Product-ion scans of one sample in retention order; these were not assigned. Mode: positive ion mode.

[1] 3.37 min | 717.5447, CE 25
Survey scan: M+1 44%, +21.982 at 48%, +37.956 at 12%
strong: 717.5445
weak: 184.0730	379.2619	405.2787	453.3003	479.3156

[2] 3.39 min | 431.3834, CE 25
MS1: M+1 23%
strong: 81.0705	90.9770	95.0859	344.1715
medium: 97.1013

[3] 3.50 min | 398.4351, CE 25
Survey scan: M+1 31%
strong: 398.4347
weak: 99.6046

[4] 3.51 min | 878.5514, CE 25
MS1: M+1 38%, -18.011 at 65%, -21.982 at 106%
strong: 695.4836	819.4747
medium: 86.0968	184.0729	577.5177	579.5316	605.5533	878.5443
weak: 81.0704	83.0860	95.0857	109.1014	228.2709	293.2111	576.5007	578.5178	598.4872	604.5418

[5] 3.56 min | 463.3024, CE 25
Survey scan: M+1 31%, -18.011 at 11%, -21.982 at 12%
strong: 463.3015
weak: 165.2060	415.7123

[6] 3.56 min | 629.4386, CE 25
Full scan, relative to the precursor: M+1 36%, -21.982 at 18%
strong: 629.4384
weak: 104.1073	184.0738	211.1283	386.6587	395.3737	435.2966	461.3242	611.4306

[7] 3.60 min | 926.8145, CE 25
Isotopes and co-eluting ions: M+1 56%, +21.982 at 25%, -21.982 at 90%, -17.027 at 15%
strong: 81.0704	86.0969	184.0730	228.9026	301.2193	496.1298	599.4985
medium: 147.0024	505.1578	675.4704

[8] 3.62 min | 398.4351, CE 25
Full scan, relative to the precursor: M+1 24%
strong: 398.4347
weak: 230.2471

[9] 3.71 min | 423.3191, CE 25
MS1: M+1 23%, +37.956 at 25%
strong: 423.3185
weak: 105.8628	105.8705	110.9406	167.0789	197.2248	214.0294	223.1305	301.2231	363.2615	375.8971

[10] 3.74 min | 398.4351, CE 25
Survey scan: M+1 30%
strong: 398.4346
weak: 144.9491	301.2231

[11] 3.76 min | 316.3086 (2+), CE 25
strong: 492.4741
medium: 140.1431	316.3095	493.4760	518.4895
weak: 134.8327	141.1471	142.0555	227.3334	279.7640	301.2363	310.0670	383.5598	392.1853	450.4268	492.5381	519.4927

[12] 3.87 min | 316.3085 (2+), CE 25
strong: 492.4741
medium: 140.1432	316.3104	493.4768	518.4891
weak: 84.0814	123.1148	141.1469	177.9766	226.9216	279.7646	301.2342	326.6960	326.7391	450.4281	487.4167	492.5613	519.4937

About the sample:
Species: Mus musculus
MS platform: Thermo Q Exactive Plus Orbitrap
Method: positive mode, reversed phase C18
Genotype: wild type
Time: 3 h NAC
Treatment: 24 h fasting then N-acetylcysteine
Material: liver
This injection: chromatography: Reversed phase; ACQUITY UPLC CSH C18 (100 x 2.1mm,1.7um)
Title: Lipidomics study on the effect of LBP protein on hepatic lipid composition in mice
